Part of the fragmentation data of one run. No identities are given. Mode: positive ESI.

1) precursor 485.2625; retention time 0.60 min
485.2647 : 1000; 468.3645 : 15; 468.3399 : 8; 467.3849 : 12; 450.3373 : 25; 449.3726 : 8; 432.3206 : 8; 431.3328 : 9; 425.1322 : 41; 417.2153 : 11; 413.3314 : 6; 284.1785 : 17; 283.1771 : 16; 133.0884 : 7; 124.9937 : 8; 71.0614 : 299

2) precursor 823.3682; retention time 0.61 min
823.3671 : 416; 453.1674 : 76; 437.1942 : 1000; 409.1620 : 251

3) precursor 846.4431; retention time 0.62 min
846.4431 : 229; 432.2378 : 551; 415.2112 : 1000; 397.2012 : 36; 295.1176 : 31; 281.1386 : 106; 135.0800 : 46; 119.0854 : 127

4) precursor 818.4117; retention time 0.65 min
818.4182 : 418; 432.2384 : 612; 415.2124 : 1000; 404.2054 : 164; 387.1827 : 235; 281.1394 : 51; 135.0784 : 23; 119.0850 : 94

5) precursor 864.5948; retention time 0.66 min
456.1667 : 34; 454.1808 : 411; 453.2000 : 86; 453.1632 : 1000; 451.1422 : 581; 450.2784 : 171; 450.1965 : 102; 450.1681 : 136; 449.1789 : 102; 437.2046 : 101; 433.2678 : 100; 433.2384 : 100; 432.2398 : 129; 417.2140 : 328; 416.2262 : 370; 416.2094 : 548; 415.2078 : 784; 119.0864 : 53

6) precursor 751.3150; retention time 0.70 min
751.3105 : 191; 453.1653 : 115; 437.1924 : 1000; 337.1031 : 98

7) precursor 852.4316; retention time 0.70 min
438.1985 : 973; 437.1944 : 1000

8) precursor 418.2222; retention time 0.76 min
418.2204 : 1000; 400.2205 : 15; 377.1242 : 15; 284.1456 : 16; 283.1411 : 22; 267.1202 : 19; 249.1137 : 31; 237.1648 : 15; 137.0859 : 31; 136.0815 : 54; 135.0805 : 48; 134.0684 : 16; 133.0630 : 32; 122.0960 : 16; 121.0926 : 110; 120.0880 : 378; 119.0856 : 374; 107.0869 : 17

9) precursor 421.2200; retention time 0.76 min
421.2191 : 1000; 403.3076 : 22; 385.3077 : 15; 376.9271 : 7; 361.1502 : 7; 361.0994 : 7; 338.9559 : 23; 287.1479 : 141; 256.9993 : 10; 256.9655 : 9; 240.9906 : 9; 231.0180 : 9; 185.1048 : 9; 169.0624 : 15; 153.0730 : 62; 135.1189 : 7; 125.0486 : 7; 119.0850 : 10

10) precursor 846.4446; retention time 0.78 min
846.4435 : 187; 432.2383 : 333; 415.2111 : 1000; 281.1383 : 66; 135.0800 : 23; 119.0854 : 84

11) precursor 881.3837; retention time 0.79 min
881.3874 : 275; 467.1831 : 1000; 453.1652 : 343

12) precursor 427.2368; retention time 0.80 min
427.2343 : 1000; 409.3117 : 8; 392.3300 : 8; 392.2827 : 16; 391.3163 : 12; 391.2893 : 14; 381.2767 : 16; 307.1733 : 10; 164.1537 : 5; 59.0627 : 182

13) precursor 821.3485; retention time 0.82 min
821.3564 : 330; 453.1665 : 1000; 437.1930 : 320; 407.1790 : 220; 407.1402 : 132

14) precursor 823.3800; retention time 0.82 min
823.3718 : 806; 455.1674 : 165; 454.1687 : 80; 453.1643 : 134; 439.2005 : 25; 438.1980 : 33; 437.1919 : 1000; 409.1704 : 333; 408.1813 : 21; 407.1823 : 24

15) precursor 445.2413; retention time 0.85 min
445.2432 : 1000; 428.9003 : 52; 428.8819 : 15; 428.3481 : 51; 428.2597 : 9; 428.2240 : 49; 428.2036 : 9; 427.3211 : 24; 427.2847 : 9; 409.3101 : 16; 399.3277 : 15; 384.9881 : 17; 318.9285 : 20; 271.2024 : 11; 148.1178 : 11; 120.0883 : 11; 119.0865 : 16; 59.0625 : 150

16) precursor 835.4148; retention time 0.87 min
835.4074 : 957; 453.1642 : 59; 438.1974 : 26; 437.1938 : 949; 421.2148 : 1000; 420.1868 : 62; 419.1846 : 40

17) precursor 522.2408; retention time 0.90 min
522.2413 : 216; 505.2162 : 143; 466.1752 : 27; 449.1495 : 1000; 393.0866 : 386; 337.0261 : 87; 260.9921 : 44

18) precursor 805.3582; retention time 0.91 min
527.1927 : 30; 453.1650 : 41; 437.1957 : 1000; 435.1660 : 28; 423.1588 : 27; 421.1971 : 62; 407.1874 : 89; 391.2169 : 23; 391.1886 : 185; 301.1393 : 30

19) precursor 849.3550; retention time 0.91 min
453.1678 : 350; 437.1964 : 159; 435.1580 : 1000

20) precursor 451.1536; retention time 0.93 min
434.1822 : 1000; 433.3525 : 123; 433.3313 : 129; 433.1558 : 166; 415.3331 : 180; 398.3125 : 146; 395.1032 : 649; 391.1736 : 61; 387.3371 : 61; 387.1933 : 137; 377.1077 : 69; 377.0885 : 101; 331.1345 : 347; 331.1206 : 78; 313.1267 : 94; 175.0152 : 78; 120.0871 : 135; 119.0876 : 224

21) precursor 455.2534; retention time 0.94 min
455.2538 : 1000; 453.7407 : 9; 59.0627 : 302

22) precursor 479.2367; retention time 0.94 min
479.2400 : 1000; 462.3302 : 6; 462.2264 : 47; 443.3624 : 11; 438.2007 : 22; 425.3373 : 8; 421.1678 : 14; 419.1846 : 182; 419.1129 : 12; 418.8667 : 6; 415.3543 : 8; 397.1219 : 5; 396.9431 : 8; 381.1194 : 12; 354.2002 : 8; 354.1883 : 7; 299.1602 : 9; 88.1132 : 7

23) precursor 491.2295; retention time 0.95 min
491.2319 : 1000; 474.2759 : 11; 473.3676 : 56; 473.3413 : 36; 455.3567 : 68; 437.3567 : 15; 437.3344 : 11; 432.2219 : 74; 431.3463 : 24; 431.2217 : 7; 431.2027 : 13; 409.1906 : 15; 409.1734 : 10; 403.3494 : 14; 345.2259 : 9; 317.2488 : 8; 286.2390 : 10; 59.0622 : 143

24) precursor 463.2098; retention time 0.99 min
463.2129 : 1000; 445.3307 : 66; 433.1975 : 29; 427.3220 : 26; 422.1983 : 23; 422.1757 : 19; 421.1722 : 14; 409.3119 : 15; 403.1366 : 25; 399.3245 : 31; 381.1385 : 13; 381.1116 : 61; 365.1389 : 19; 359.1958 : 21; 342.9900 : 12; 301.1434 : 20; 257.0505 : 12; 59.0637 : 125

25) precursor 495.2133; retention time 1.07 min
495.2144 : 1000; 477.3945 : 14; 477.3172 : 201; 435.1560 : 22; 312.2577 : 21; 185.0765 : 164; 184.0735 : 584; 124.9999 : 31; 105.1105 : 19; 104.1074 : 73; 86.0991 : 25

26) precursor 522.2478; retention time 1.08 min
522.2460 : 853; 505.3868 : 63; 505.3075 : 45; 505.2225 : 1000; 504.4001 : 63; 504.3371 : 36; 487.3753 : 53; 479.2373 : 57; 449.1472 : 453; 393.0884 : 190; 385.1506 : 91; 337.0252 : 55; 265.1123 : 91; 186.0813 : 49; 185.0754 : 76; 184.0735 : 168; 119.0476 : 56; 105.0711 : 99

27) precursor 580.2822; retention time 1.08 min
580.2838 : 1000; 563.4521 : 35; 563.2772 : 35; 563.2486 : 18; 545.4119 : 65; 536.1904 : 13; 527.2096 : 9; 521.2111 : 130; 521.1761 : 45; 520.3615 : 21; 302.1451 : 127; 301.1412 : 119; 149.0202 : 7; 105.0736 : 6; 104.1104 : 17

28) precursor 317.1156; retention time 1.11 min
317.1144 : 1000; 300.2619 : 177; 299.2615 : 20; 282.2514 : 260; 281.2520 : 18; 264.2379 : 49; 256.9639 : 60; 254.2598 : 10; 246.2302 : 30; 236.2448 : 14; 208.1698 : 8; 196.9506 : 11; 165.1293 : 10; 155.1441 : 8; 98.9748 : 10; 96.0884 : 9; 81.0712 : 11; 57.0725 : 9

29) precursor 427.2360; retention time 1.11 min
427.2368 : 1000; 409.3536 : 17; 409.3242 : 17; 409.2480 : 17; 395.1894 : 37; 391.3260 : 21; 185.1142 : 11; 133.0673 : 14; 119.0865 : 22; 117.0665 : 7; 105.0312 : 17; 89.1174 : 12; 88.1103 : 6; 59.0625 : 172

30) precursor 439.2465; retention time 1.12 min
422.3315 : 220; 421.3620 : 146; 421.3334 : 201; 404.3294 : 215; 404.2537 : 107; 403.3242 : 358; 393.3403 : 177; 386.3235 : 105; 386.2935 : 228; 385.3032 : 210; 357.2594 : 67; 291.2242 : 91; 261.1036 : 457; 154.9342 : 67; 119.0864 : 1000; 111.0478 : 94; 69.0724 : 104; 59.0660 : 162

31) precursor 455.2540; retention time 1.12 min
455.2513 : 1000; 438.3537 : 20; 437.3590 : 9; 437.2694 : 7; 420.3105 : 25; 419.3511 : 18; 401.3353 : 16; 395.3598 : 9; 395.2809 : 12; 391.3575 : 26; 337.2007 : 11; 119.0869 : 11; 59.0621 : 334

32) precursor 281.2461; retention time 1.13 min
281.2427 : 147; 263.2425 : 99; 263.2268 : 41; 245.2280 : 67; 207.0924 : 161; 206.0902 : 79; 205.0826 : 56; 155.1458 : 32; 151.0278 : 1000; 150.0265 : 846; 149.0225 : 614; 135.0801 : 45; 122.0324 : 45; 121.0300 : 34; 107.0861 : 36; 93.0310 : 41; 81.0722 : 43; 57.0713 : 51

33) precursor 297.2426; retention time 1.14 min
297.2452 : 462; 280.1630 : 559; 279.2292 : 263; 279.1543 : 66; 261.2144 : 55; 256.9649 : 32; 206.0913 : 167; 205.0839 : 70; 173.1290 : 26; 167.1412 : 32; 150.0256 : 798; 149.0232 : 1000; 133.0636 : 34; 127.1042 : 33; 122.0316 : 46; 121.0999 : 25; 121.0281 : 30; 115.0727 : 32

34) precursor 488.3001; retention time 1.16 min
488.3010 : 1000; 471.4004 : 79; 471.3794 : 107; 471.3416 : 287; 471.2712 : 453; 453.3900 : 82; 453.3599 : 62; 435.3878 : 124; 425.3475 : 66; 417.3716 : 169; 415.2169 : 992; 359.2072 : 165; 281.1362 : 112; 277.1175 : 107; 147.0686 : 78; 135.0836 : 105; 133.0641 : 69; 119.0845 : 367

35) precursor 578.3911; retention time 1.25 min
578.3943 : 161; 520.3411 : 1000; 502.3309 : 59; 184.0731 : 129

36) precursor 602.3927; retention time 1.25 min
602.3919 : 168; 544.3413 : 1000; 526.3315 : 53; 184.0735 : 108

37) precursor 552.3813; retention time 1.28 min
552.3736 : 202; 535.4081 : 54; 517.3885 : 47; 499.3862 : 26; 494.3214 : 1000; 492.7654 : 22; 476.3198 : 57; 184.0719 : 91; 104.1068 : 28

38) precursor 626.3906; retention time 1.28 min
626.3892 : 164; 568.3398 : 1000; 566.3138 : 22; 550.3318 : 47; 184.0728 : 74; 104.1067 : 23

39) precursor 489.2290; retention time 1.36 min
489.2288 : 1000; 472.3484 : 9; 472.2767 : 102; 471.3572 : 9; 471.3405 : 16; 454.3951 : 15; 436.3825 : 23; 431.1746 : 38; 418.3910 : 10; 416.2249 : 35; 416.2154 : 13; 416.2031 : 21; 281.1360 : 9; 135.0800 : 11; 120.0904 : 16; 119.0852 : 46; 105.0732 : 14; 59.0620 : 181

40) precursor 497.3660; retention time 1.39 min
479.3318 : 107; 185.0759 : 322; 184.0731 : 1000; 124.9995 : 44; 86.0965 : 26

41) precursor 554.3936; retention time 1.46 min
554.3930 : 174; 496.3403 : 1000; 478.3301 : 45; 184.0729 : 297

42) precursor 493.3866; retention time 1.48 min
493.3828 : 1000; 475.4489 : 22; 475.4035 : 63; 475.3757 : 134; 457.3688 : 183; 453.1604 : 105; 440.3481 : 21; 439.3597 : 50; 433.3723 : 78; 433.3538 : 21; 433.1847 : 21; 433.1637 : 25; 433.1465 : 28; 429.3596 : 28; 415.3485 : 21; 413.3304 : 109; 263.2177 : 22; 137.1373 : 24

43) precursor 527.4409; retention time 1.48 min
527.4418 : 1000; 519.3260 : 63; 510.3091 : 47; 502.3224 : 77; 494.3087 : 31; 478.3416 : 57; 474.3770 : 30; 469.3152 : 30; 468.2970 : 30; 468.2687 : 71; 467.2353 : 52; 455.1965 : 37; 319.1927 : 31; 313.2769 : 61; 219.1753 : 76; 184.0732 : 37; 104.1090 : 105; 59.0628 : 195

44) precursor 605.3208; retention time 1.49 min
605.3259 : 1000; 588.4543 : 25; 587.4365 : 25; 547.3573 : 844; 546.3632 : 145; 545.3232 : 28; 534.2893 : 23; 529.3444 : 60; 185.0798 : 21; 184.0708 : 78; 59.0611 : 31

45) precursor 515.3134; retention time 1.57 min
515.3137 : 1000; 513.6796 : 13; 485.7790 : 46; 479.3437 : 11; 478.3289 : 121; 478.2603 : 22; 476.7721 : 8; 475.2146 : 15; 431.1867 : 36; 419.2597 : 19; 419.1868 : 16; 346.9652 : 8; 316.9528 : 9; 313.2760 : 36; 295.1930 : 13; 240.0984 : 16; 162.9441 : 20; 104.1071 : 85

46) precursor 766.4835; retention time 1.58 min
766.4935 : 472; 520.3322 : 26; 519.3261 : 485; 518.3221 : 1000; 460.2496 : 79; 459.2500 : 224; 104.1082 : 30

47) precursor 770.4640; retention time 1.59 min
770.4670 : 1000; 760.4478 : 12; 685.2632 : 17; 685.2392 : 11; 629.2194 : 16; 549.2783 : 15; 549.2436 : 20; 522.7933 : 20; 519.3105 : 34; 497.3308 : 53; 496.3443 : 122; 478.3425 : 56; 478.3147 : 40; 459.2523 : 18; 184.0822 : 12; 184.0660 : 15; 104.1057 : 45

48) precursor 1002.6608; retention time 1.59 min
1002.6585 : 1000; 992.6768 : 43; 991.6739 : 246; 910.5343 : 5; 754.9941 : 12; 534.2994 : 25; 518.3204 : 39; 510.3527 : 10; 497.3388 : 5; 496.3376 : 75; 478.3261 : 6; 184.0705 : 5

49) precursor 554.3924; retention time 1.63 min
554.3948 : 144; 496.3405 : 1000; 478.3298 : 82; 184.0732 : 123; 104.1074 : 25

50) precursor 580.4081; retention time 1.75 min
580.4096 : 157; 522.3560 : 1000; 504.3451 : 69; 184.0726 : 102

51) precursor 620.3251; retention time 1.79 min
620.3237 : 1000; 603.3462 : 8; 560.2971 : 110; 504.2766 : 63; 501.2467 : 16; 501.2328 : 6; 501.2224 : 14; 459.2249 : 7; 457.2027 : 43; 445.2114 : 15; 441.2050 : 6; 341.2687 : 7; 321.2087 : 22; 282.0458 : 7; 236.9838 : 8; 184.0710 : 23; 162.9498 : 9; 104.1072 : 29

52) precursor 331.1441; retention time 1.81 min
331.1458 : 133; 314.2746 : 40; 314.1498 : 45; 313.1310 : 79; 237.1641 : 20; 235.1483 : 1000; 225.0688 : 23; 223.1450 : 124; 220.1236 : 775; 219.1249 : 22; 205.0991 : 96; 176.9879 : 24; 150.0269 : 42; 149.0259 : 43; 98.9852 : 35; 92.0616 : 24; 91.0555 : 32

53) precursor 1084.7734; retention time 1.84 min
1084.7781 : 701; 562.3149 : 22; 544.3371 : 1000; 518.3184 : 20; 485.2623 : 67

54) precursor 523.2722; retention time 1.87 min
521.6940 : 41; 505.3488 : 671; 446.2766 : 30; 340.2937 : 57; 185.0760 : 277; 184.0731 : 1000; 124.9996 : 47; 105.1097 : 58; 104.1072 : 211; 86.0965 : 38; 59.0626 : 33

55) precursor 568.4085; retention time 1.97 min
568.4091 : 171; 510.3569 : 1000; 492.3415 : 64; 184.0726 : 113; 104.1074 : 21

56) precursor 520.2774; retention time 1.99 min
503.2546 : 1000; 502.3245 : 49; 461.2473 : 65; 447.1945 : 320; 369.1824 : 29; 313.1215 : 184; 283.1070 : 26; 257.0584 : 22; 184.0733 : 112; 171.1146 : 21; 104.1080 : 36

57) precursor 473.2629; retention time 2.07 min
473.2658 : 1000; 455.3628 : 17; 420.3657 : 23; 413.0576 : 8; 353.2282 : 6; 301.1384 : 7; 59.0628 : 137

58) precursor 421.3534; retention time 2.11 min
421.3588 : 1000; 361.1449 : 85; 338.9695 : 55; 320.2108 : 80; 300.9879 : 116; 256.9988 : 95; 256.9626 : 48; 239.1466 : 663; 133.0853 : 381; 89.0612 : 168

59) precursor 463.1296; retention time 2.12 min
446.1258 : 36; 445.1166 : 107; 429.0962 : 44; 427.3418 : 39; 371.0994 : 309; 355.0946 : 40; 355.0688 : 359; 342.0297 : 39; 341.0182 : 109; 297.0847 : 287; 281.0535 : 1000; 266.9961 : 167; 265.0169 : 115; 223.0618 : 513; 209.0126 : 61; 207.0306 : 341; 167.0494 : 57; 149.0428 : 111

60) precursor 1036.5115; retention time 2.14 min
1036.5077 : 468; 548.2986 : 456; 531.2730 : 1000; 411.1801 : 37; 397.2027 : 64; 263.1258 : 21; 119.0848 : 33

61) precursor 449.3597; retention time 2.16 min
449.3611 : 1000; 433.1501 : 164; 431.3788 : 56; 431.3517 : 382; 413.3543 : 61; 413.3274 : 100; 403.3492 : 119; 395.3265 : 80; 393.0959 : 66; 393.0728 : 40; 393.0634 : 27; 389.3410 : 66; 385.3549 : 26; 369.3005 : 26; 273.2124 : 44; 260.9922 : 43; 178.1268 : 27; 59.0620 : 161

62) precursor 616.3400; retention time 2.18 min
616.3395 : 1000; 614.4993 : 61; 599.4794 : 94; 599.3074 : 45; 575.4287 : 85; 557.1689 : 487; 498.1513 : 115; 338.2419 : 89; 337.2529 : 39; 337.2350 : 80; 336.2298 : 34; 335.2108 : 34; 86.0728 : 164

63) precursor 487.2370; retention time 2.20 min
487.2354 : 1000; 485.6851 : 7; 470.4049 : 6; 469.3830 : 5; 469.2476 : 8; 469.2311 : 16; 452.3793 : 9; 434.3865 : 7; 427.2453 : 6; 341.3198 : 8; 341.3021 : 14; 281.0706 : 184; 235.1089 : 228; 217.0974 : 83; 179.0037 : 6; 151.0517 : 31; 149.0372 : 12

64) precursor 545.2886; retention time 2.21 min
545.2933 : 1000; 543.6603 : 38; 528.3466 : 38; 528.3287 : 17; 509.4163 : 16; 487.2863 : 20; 487.2707 : 36; 487.2448 : 26; 486.2816 : 23; 486.2640 : 94; 485.3048 : 45; 485.2738 : 24; 485.2414 : 28; 443.4119 : 15; 342.3045 : 13; 235.1184 : 17; 146.9877 : 18; 59.0629 : 69

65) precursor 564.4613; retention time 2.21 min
547.4382 : 1000; 529.4285 : 628; 511.4170 : 150; 506.3654 : 91; 505.2509 : 325; 504.2638 : 86; 493.4073 : 76; 433.3461 : 51; 433.3250 : 173; 415.3274 : 144; 397.3154 : 162; 395.2963 : 72; 383.3382 : 44; 284.1927 : 52; 283.1837 : 67; 279.2354 : 39; 164.9535 : 46; 162.9494 : 40

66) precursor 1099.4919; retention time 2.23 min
1099.4932 : 384; 1069.7219 : 33; 1039.5679 : 65; 843.6110 : 22; 843.5662 : 44; 843.5167 : 22; 569.2288 : 1000; 553.2502 : 24; 547.3557 : 24; 546.3791 : 21; 510.3542 : 57

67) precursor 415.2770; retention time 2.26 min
415.2809 : 190; 355.2170 : 228; 313.2049 : 41; 296.1971 : 21; 295.1952 : 1000; 119.0862 : 43

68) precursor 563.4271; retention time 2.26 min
563.4309 : 1000; 561.5500 : 17; 561.5057 : 11; 546.3025 : 11; 545.4645 : 11; 504.2577 : 333; 503.2867 : 12; 503.2520 : 64; 339.2473 : 34; 283.1868 : 58; 162.9553 : 23; 105.1099 : 20; 104.1050 : 30

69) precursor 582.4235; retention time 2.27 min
582.4240 : 171; 524.3716 : 1000; 506.3605 : 63; 184.0733 : 148

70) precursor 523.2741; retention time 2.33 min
523.2695 : 1000; 506.3686 : 148; 506.3455 : 15; 505.4216 : 182; 505.3489 : 18; 487.4314 : 49; 487.4159 : 43; 469.3766 : 28; 463.3142 : 28; 341.3036 : 18; 331.1381 : 35; 279.2401 : 16; 258.1023 : 21; 235.1461 : 47; 185.0709 : 13; 184.0709 : 133; 104.1061 : 45; 59.0619 : 99

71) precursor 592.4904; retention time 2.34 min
575.4670 : 621; 562.3190 : 268; 557.4630 : 1000; 543.8320 : 59; 543.3542 : 49; 543.3305 : 39; 539.4594 : 144; 534.4044 : 63; 511.2686 : 119; 461.3639 : 54; 449.3443 : 54; 417.3753 : 86; 403.3659 : 42; 389.3463 : 49; 389.3246 : 42; 279.2507 : 42; 279.2297 : 80; 277.2128 : 80

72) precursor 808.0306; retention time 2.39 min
808.0374 : 289; 547.3574 : 94; 546.3522 : 1000; 488.2828 : 21; 487.2789 : 228

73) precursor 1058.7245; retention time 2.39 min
1058.7200 : 1000; 1055.8296 : 6; 1048.7397 : 61; 1047.7344 : 272; 966.6099 : 6; 797.0447 : 7; 546.3517 : 48; 525.3838 : 6; 524.3723 : 74; 506.3646 : 10; 487.2804 : 11; 104.1060 : 6

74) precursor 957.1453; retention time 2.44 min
957.1470 : 1000; 937.5151 : 12; 901.4695 : 47; 897.5158 : 11; 816.5228 : 78; 816.0175 : 175; 786.4881 : 16; 675.2394 : 13; 617.1820 : 31; 616.1808 : 23; 562.3292 : 20; 547.3559 : 63; 546.3529 : 454; 488.2833 : 10; 487.2817 : 76; 104.1068 : 51

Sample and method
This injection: run type: pooled QC; method: reversed-phase LC-MS QTOF positive mode
Dataset: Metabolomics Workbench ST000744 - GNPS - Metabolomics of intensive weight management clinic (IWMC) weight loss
